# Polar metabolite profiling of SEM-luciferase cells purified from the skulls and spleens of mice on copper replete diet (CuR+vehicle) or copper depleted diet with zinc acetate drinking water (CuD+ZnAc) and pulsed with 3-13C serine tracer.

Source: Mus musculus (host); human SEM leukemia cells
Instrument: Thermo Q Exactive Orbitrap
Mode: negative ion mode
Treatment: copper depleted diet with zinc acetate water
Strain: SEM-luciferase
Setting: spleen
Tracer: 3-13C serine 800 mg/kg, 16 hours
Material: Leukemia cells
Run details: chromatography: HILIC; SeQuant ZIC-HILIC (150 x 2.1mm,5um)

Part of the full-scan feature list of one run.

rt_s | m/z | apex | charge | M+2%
621 | 331.032 | 2.5e5 | - | -
621 | 269.132 | 2.2e5 | - | -
621 | 124.023 | 1.9e5 | - | -
621 | 136.036 | 1.8e5 | - | -
621 | 476.074 | 1.7e5 | - | -
621 | 171.067 | 1.6e5 | - | -
621 | 114.936 | 1.4e5 | - | -
622 | 396.973 | 4.8e5 | - | -
622 | 101.061 | 2.4e5 | - | -
622 | 298.157 | 2.3e5 | - | -
622 | 348.957 | 2.2e5 | - | -
622 | 366.971 | 1.6e5 | - | -
622 | 202.036 | 1.6e5 | - | -
623 | 217.036 | 1.5e6 | 1 | -
623 | 278.057 | 2.4e5 | - | -
623 | 241.218 | 2.2e5 | - | -
623 | 163.077 | 2.0e5 | - | -
623 | 87.020 | 1.9e5 | - | -
623 | 224.057 | 1.8e5 | - | -
623 | 172.986 | 1.7e5 | - | -
623 | 161.027 | 1.7e5 | - | -
623 | 203.020 | 1.4e5 | - | -
624 | 228.997 | 2.8e6 | 1 | -
624 | 157.012 | 1.6e6 | - | -
624 | 307.048 | 1.2e6 | - | -
624 | 535.038 | 6.0e5 | - | -
624 | 350.042 | 5.7e5 | - | -
624 | 459.002 | 4.7e5 | - | -
624 | 154.004 | 4.3e5 | - | -
624 | 306.052 | 3.0e5 | - | -
624 | 261.026 | 2.7e5 | - | -
624 | 104.036 | 1.9e5 | - | -
624 | 427.967 | 1.6e5 | - | -
624 | 254.989 | 1.5e5 | - | -
624 | 212.057 | 1.5e5 | - | -
625 | 437.020 | 2.6e6 | 1 | -
625 | 75.009 | 2.6e6 | - | -
625 | 415.038 | 1.8e6 | 1 | -
625 | 279.053 | 9.2e5 | - | -
625 | 153.990 | 4.4e5 | - | -
625 | 352.042 | 3.7e5 | - | -
625 | 795.056 | 2.5e5 | - | -
625 | 105.758 | 2.5e5 | - | -
625 | 422.786 | 1.9e5 | - | -
625 | 231.051 | 1.5e5 | - | -
626 | 135.035 | 1.4e6 | - | -
626 | 453.022 | 2.4e5 | - | -
626 | 457.997 | 2.4e5 | - | -
626 | 171.103 | 2.0e5 | - | -
626 | 452.994 | 1.9e5 | - | -
626 | 304.062 | 1.8e5 | - | -
626 | 91.717 | 1.7e5 | - | -
626 | 155.035 | 1.6e5 | - | -
626 | 363.069 | 1.5e5 | - | -
628 | 135.037 | 6.8e5 | - | -
628 | 89.006 | 4.6e5 | - | -
628 | 483.045 | 4.0e5 | - | -
628 | 135.040 | 2.3e5 | - | -
628 | 194.046 | 1.6e5 | - | -
629 | 88.988 | 2.0e6 | - | -
629 | 112.988 | 1.6e6 | - | -
629 | 587.032 | 7.0e5 | - | -
629 | 135.072 | 4.8e5 | - | -
629 | 522.043 | 3.1e5 | - | -
629 | 118.051 | 2.6e5 | - | -
629 | 362.994 | 2.4e5 | - | -
629 | 603.991 | 2.3e5 | - | -
630 | 456.994 | 1.1e6 | - | -
630 | 195.051 | 5.3e5 | - | -
630 | 182.976 | 3.3e5 | - | -
630 | 121.041 | 3.2e5 | - | -
630 | 311.063 | 3.0e5 | - | -
630 | 179.035 | 2.0e5 | - | -
630 | 111.995 | 1.6e5 | - | -
630 | 201.077 | 1.5e5 | - | -
631 | 263.945 | 4.6e5 | - | -
631 | 254.972 | 3.2e5 | - | -
631 | 310.989 | 2.9e5 | - | -
631 | 189.052 | 2.8e5 | - | -
631 | 184.002 | 2.4e5 | - | -
631 | 116.072 | 1.9e5 | - | -
631 | 328.938 | 1.6e5 | - | -
632 | 735.984 | 1.4e6 | 1 | 26
632 | 282.523 | 9.5e5 | 2 | -
632 | 243.015 | 7.8e5 | - | -
632 | 262.953 | 4.3e5 | - | -
632 | 135.073 | 3.2e5 | - | -
632 | 80.012 | 3.2e5 | - | -
632 | 134.989 | 3.0e5 | - | -
632 | 357.971 | 2.9e5 | - | -
632 | 124.041 | 2.6e5 | - | -
632 | 317.052 | 2.4e5 | - | -
632 | 335.044 | 2.3e5 | - | -
632 | 260.993 | 2.3e5 | - | -
632 | 228.985 | 2.1e5 | - | -
632 | 189.022 | 2.0e5 | - | -
632 | 101.036 | 1.8e5 | - | -
632 | 395.029 | 1.7e5 | - | -
632 | 81.046 | 1.5e5 | - | -
633 | 546.504 | 9.3e5 | 2 | -
